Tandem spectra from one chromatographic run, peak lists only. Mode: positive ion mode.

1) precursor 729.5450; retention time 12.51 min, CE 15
15–50 % | 89.059 441.943 484.106 491.295 510.821 589.951 599.362 622.622 624.216 635.395 655.161 677.432 679.761 682.935 689.584 693.190 701.440 703.839 705.933 720.276 720.938 721.787 723.862
> 50 % | 582.552 613.103 633.555 641.155 661.246 664.676 709.865 719.009

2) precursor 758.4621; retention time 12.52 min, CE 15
4–15 % | 377.702 394.238 412.506 423.259 515.337 578.668 584.343 588.774 627.400 653.388 689.366 695.219 713.029 717.806 717.853 719.129 720.256 731.121 737.104 740.575 743.291 747.785 748.134 749.259 752.129 755.308 758.461
15–50 % | 508.729 590.174 610.755 729.429 740.723 743.004 743.613
> 50 % | 184.073

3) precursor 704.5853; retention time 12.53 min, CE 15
15–50 % | 356.111 416.254 417.244 435.922 464.068 473.266 496.437 523.003 538.599 539.311 553.692 559.381 559.952 580.369 586.350 591.969 596.349 635.390 637.706 663.066 667.543 669.936 670.663 678.672 687.090 691.775 703.036
> 50 % | 184.073 442.278 472.033 570.617 578.604 606.132 667.273 693.949 694.105

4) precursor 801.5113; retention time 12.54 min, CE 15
15–50 % | 64.037 383.428 387.235 410.729 461.273 483.303 576.362 578.347 598.953 607.131 673.164 681.932 709.104 722.034 733.435 750.234 753.135 758.124 767.802 769.623 775.455 777.884 786.478 789.892 790.492 799.703
> 50 % | 472.087 483.289 571.160 619.482 756.468 767.817 771.732 772.005 778.847 801.516

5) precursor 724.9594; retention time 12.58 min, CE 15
> 50 % | 431.932 487.962 516.291 523.298 531.169 556.612 604.031 612.442 633.218 639.607 645.420 645.618 649.906 655.654 663.837 665.645 666.474 666.491 670.657 673.081 678.417 679.635 686.707 691.844 693.447 695.677 703.708 706.869 711.447 713.731 713.772 714.241 715.018 716.129 722.787 723.446

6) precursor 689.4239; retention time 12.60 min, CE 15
15–50 % | 329.856 451.678 485.950 528.317 539.670 583.019 593.354 597.797 622.670 625.705 630.585 640.382 666.884 667.580 670.747 676.813
> 50 % | 101.033 133.087 243.154 423.248 445.932 499.309 514.231 541.322 543.392 591.366 606.373 629.998 649.410 654.748 662.101 665.682 680.930 687.291 687.848 689.421

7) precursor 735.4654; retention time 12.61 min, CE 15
15–50 % | 131.004 171.119 186.125 417.262 439.667 470.297 543.586 558.665 581.357 584.969 622.864 626.071 647.068 662.606 676.656 682.018 684.115 694.984 698.631 702.491 705.423 708.323 708.631 722.861 726.944 731.222 732.946
> 50 % | 283.926 584.986 649.469 658.921 680.280 709.151 728.026 729.663 730.606

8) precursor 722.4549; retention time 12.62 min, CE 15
15–50 % | 460.780 499.827 504.298 509.655 527.905 542.495 551.592 559.839 588.765 588.966 614.186 628.142 647.037 679.913 695.425 706.843 710.053 714.105
> 50 % | 347.889 378.735 394.243 504.804 505.050 511.816 531.581 571.148 595.859 617.547 647.213 664.890 667.424 672.588 681.779 693.690 710.945 716.282

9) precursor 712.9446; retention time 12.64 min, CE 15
15–50 % | 144.093 147.961 272.865 319.851 405.248 422.760 440.275 455.531 466.280 466.301 509.321 539.001 539.645 547.857 588.861 590.989 610.615 646.908 659.804 661.253 674.900 679.994 682.250 685.124 690.467 694.446 702.083 703.034 705.319 711.413
> 50 % | 645.896 702.888 708.247 708.678 711.053 712.950

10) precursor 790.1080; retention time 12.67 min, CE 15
15–50 % | 462.273 475.956 476.077 510.314 536.380 581.380 584.620 624.838 632.046 684.051 685.450 691.411 720.109 730.128 770.102 776.295 777.606 781.840 782.094
> 50 % | 195.779 312.961 474.323 608.614 630.196 636.397 704.238 724.744 742.747 763.736 767.847 768.243 770.727 778.660 787.564

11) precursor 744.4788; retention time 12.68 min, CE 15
15–50 % | 103.074 367.229 408.757 431.262 463.415 487.317 521.312 534.981 582.844 644.784 680.695 713.932 737.069 738.186 742.952
> 50 % | 430.943 437.441 503.656 596.563 604.361 608.704 610.383 617.889 627.822 651.399 672.670 680.621 716.436 733.288 735.213 735.285 736.449 738.864 739.945 741.253 742.095

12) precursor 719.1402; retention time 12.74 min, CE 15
15–50 % | 373.225 374.851 381.234 419.501 517.312 543.823 545.823 584.005 590.162 596.846 624.984 662.685 667.578 708.442 711.293
> 50 % | 89.060 184.071 405.049 520.318 564.667 571.687 584.377 615.374 622.384 637.055 642.400 655.397 657.199 666.656 671.382 674.408 683.793 686.930 710.959 713.165 714.990

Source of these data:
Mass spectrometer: Waters SYNAPT G2-S
